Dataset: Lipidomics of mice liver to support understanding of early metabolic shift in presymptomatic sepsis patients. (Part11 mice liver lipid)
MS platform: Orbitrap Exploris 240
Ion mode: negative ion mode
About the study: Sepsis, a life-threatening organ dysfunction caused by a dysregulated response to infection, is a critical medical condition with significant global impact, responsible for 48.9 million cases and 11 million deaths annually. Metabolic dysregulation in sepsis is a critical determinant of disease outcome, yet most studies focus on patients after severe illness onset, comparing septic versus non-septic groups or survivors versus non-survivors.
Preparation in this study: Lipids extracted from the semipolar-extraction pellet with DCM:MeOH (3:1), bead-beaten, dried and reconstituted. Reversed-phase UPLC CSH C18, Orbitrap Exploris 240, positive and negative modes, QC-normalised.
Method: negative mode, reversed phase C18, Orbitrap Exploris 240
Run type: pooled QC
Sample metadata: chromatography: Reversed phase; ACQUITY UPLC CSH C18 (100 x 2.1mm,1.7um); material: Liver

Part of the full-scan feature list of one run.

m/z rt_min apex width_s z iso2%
310.931 7.73 1.2e5 9 - -
440.888 7.73 1.1e5 9 - -
308.908 7.73 8.3e4 8 - -
257.955 7.73 7.5e4 12 - -
341.049 7.74 4.1e5 10 - -
252.997 7.74 3.0e5 10 - -
219.845 7.74 2.6e5 9 - -
242.943 7.74 2.6e5 10 - -
221.842 7.74 2.0e5 9 - -
708.497 7.74 1.3e5 9 1 -
502.137 7.74 1.2e5 9 - -
207.837 7.74 1.2e5 7 - -
205.840 7.74 1.0e5 6 - -
565.281 7.74 1.0e5 14 - -
248.900 7.74 8.7e4 7 - -
502.859 7.74 7.3e4 7 - -
607.328 7.75 2.3e5 16 - -
215.868 7.75 1.2e5 9 - -
372.901 7.75 1.0e5 10 - -
504.134 7.75 9.9e4 8 - -
313.054 7.75 8.5e4 14 - -
217.866 7.75 7.8e4 9 - -
843.167 7.76 2.2e5 7 1 51
211.949 7.76 8.3e4 10 - -
261.892 7.76 7.8e4 7 - -
1094.507 7.77 1.6e5 10 - -
512.166 7.77 9.9e4 11 - -
288.936 7.78 1.9e5 12 - -
881.540 7.78 1.3e5 9 - -
1156.479 7.78 7.8e4 7 - -
318.023 7.78 7.5e4 14 - -
761.581 7.80 2.0e5 7 1 -
822.564 7.80 7.7e4 10 - -
990.541 7.81 2.4e5 8 1 -
845.565 7.81 1.9e5 9 - -
650.458 7.81 1.9e5 7 1 -
1004.440 7.81 1.8e5 8 1 -
1058.529 7.81 1.2e5 9 1 -
980.521 7.81 9.8e4 11 - -
864.454 7.81 9.2e4 7 1 -
